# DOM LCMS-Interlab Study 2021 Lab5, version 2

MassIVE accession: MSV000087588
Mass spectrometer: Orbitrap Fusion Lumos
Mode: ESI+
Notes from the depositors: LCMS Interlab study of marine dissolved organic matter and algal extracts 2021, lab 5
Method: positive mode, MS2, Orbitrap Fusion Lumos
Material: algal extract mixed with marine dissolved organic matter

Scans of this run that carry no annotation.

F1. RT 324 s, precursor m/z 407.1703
407.1721  100
389.1603  44
329.1382  33
389.1230  29
269.1169  26
255.1015  26
301.1068  26
375.1461  26
347.1124  26
329.1019  26

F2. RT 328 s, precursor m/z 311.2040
311.2032  100
109.1008  16
237.1665  11
95.0851  10
67.0539  8
251.1061  8
177.0906  8
251.0910  8
107.0852  8
81.0695  8

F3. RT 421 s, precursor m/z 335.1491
335.1482  100
275.1274  56
257.1169  50
215.1063  49
229.1220  42
201.0907  38
317.1381  37
187.1115  35
173.0958  35
243.1013  35

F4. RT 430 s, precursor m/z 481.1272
481.1265  100
89.0416  19
93.0696  16
119.0852  16
133.1008  15
159.1167  14
81.0695  13
171.1163  12
131.0852  12
145.1008  12

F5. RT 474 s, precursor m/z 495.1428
495.1420  100
133.1008  16
187.0781  16
105.0695  15
119.0852  14
79.0539  11
147.0800  11
127.0572  11
93.0695  10
131.0852  10

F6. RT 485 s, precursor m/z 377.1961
301.1432  100
259.1326  87
319.1535  84
241.1221  83
287.1274  79
347.1487  77
361.1641  77
269.1170  69
329.1380  69
227.1065  68

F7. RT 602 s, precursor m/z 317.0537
317.0530  100
249.1843  26
257.1530  19
243.1373  16
285.1478  15
170.1074  15
119.0851  15
250.1877  14
133.1007  14
299.2001  14

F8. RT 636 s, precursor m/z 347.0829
347.0823  100
315.1948  6
329.2470  5
319.2625  4
95.0852  4
109.1009  4
121.1007  3
81.0695  3
107.0852  3
69.0695  3

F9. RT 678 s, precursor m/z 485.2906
485.2891  100
123.1164  7
453.2995  7
95.0854  7
81.0696  6
290.1456  6
109.1011  6
158.0187  5
358.7121  5
431.1818  5

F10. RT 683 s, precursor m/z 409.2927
409.2927  100
109.1007  20
81.0695  15
95.0853  13
123.1164  12
133.1010  10
93.0696  10
121.1011  9
107.0850  9
197.1165  8

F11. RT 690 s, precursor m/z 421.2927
421.2925  100
109.1008  14
147.1166  8
81.0695  8
95.0853  7
163.1114  6
361.3102  6
90.9765  6
280.2169  6
159.1168  5

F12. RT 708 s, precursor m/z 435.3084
435.3080  100
145.1225  6
109.1006  5
121.1006  5
354.7788  5
359.0259  5
401.7895  5
128.9510  4
154.9498  4
153.0901  4

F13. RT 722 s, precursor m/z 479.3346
479.3337  100
118.8796  3
129.1698  3

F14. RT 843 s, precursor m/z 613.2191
613.2195  100
374.9892  69
89.0595  59
313.2734  57
133.0857  54
197.1400  30
223.0560  29
249.9095  28
576.5508  28
179.7919  28
